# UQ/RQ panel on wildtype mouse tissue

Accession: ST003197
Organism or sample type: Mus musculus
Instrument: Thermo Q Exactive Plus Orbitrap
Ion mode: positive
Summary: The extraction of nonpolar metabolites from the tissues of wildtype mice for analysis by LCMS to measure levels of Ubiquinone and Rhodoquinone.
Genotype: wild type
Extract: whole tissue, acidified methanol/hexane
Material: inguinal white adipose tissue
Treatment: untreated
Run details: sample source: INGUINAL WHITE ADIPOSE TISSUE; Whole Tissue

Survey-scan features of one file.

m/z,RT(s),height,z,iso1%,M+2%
715.6,322,1.7e4,-,-,-
774.6,322,1.7e4,-,-,-
618.5,322,1.6e4,-,-,-
780.7,322,1.3e4,-,-,-
613.2,322,8.7e3,-,-,-
633.6,322,1.9e4,-,-,-
637.6,322,9.1e3,-,-,-
916.2,323,1.7e4,-,-,-
725.5,323,1.2e4,-,-,-
613.5,323,3.2e4,-,-,-
651.6,323,2.5e4,-,-,-
666.7,323,2.0e4,-,-,-
687.4,323,1.8e4,-,-,-
623.5,324,1.9e4,-,-,-
956.8,324,1.8e4,-,-,-
719.5,324,1.4e4,-,-,-
772.6,324,1.2e4,-,-,-
658.6,324,1.0e4,-,-,-
617.5,325,4.7e4,1,31,-
973.7,325,2.5e4,-,-,-
994.8,325,2.2e4,1,72,-
917.2,325,1.6e4,-,-,-
628.5,325,2.9e4,-,-,-
982.7,325,1.3e4,-,-,-
619.5,326,2.9e4,1,55,-
644.5,326,2.7e4,-,-,-
657.5,326,2.6e4,-,-,-
605.4,326,2.2e4,-,-,-
696.4,326,1.7e4,-,-,-
781.6,326,1.1e4,-,-,-
880.8,327,2.7e4,-,-,-
833.7,327,1.6e4,-,-,-
930.2,327,1.5e4,-,-,-
738.5,327,1.4e4,-,-,-
924.2,328,1.0e4,-,-,-
682.8,328,8.7e3,-,-,-
630.6,328,3.3e4,-,-,-
657.5,328,2.5e4,-,-,-
931.2,328,1.4e4,-,-,-
743.5,328,1.2e4,-,-,-
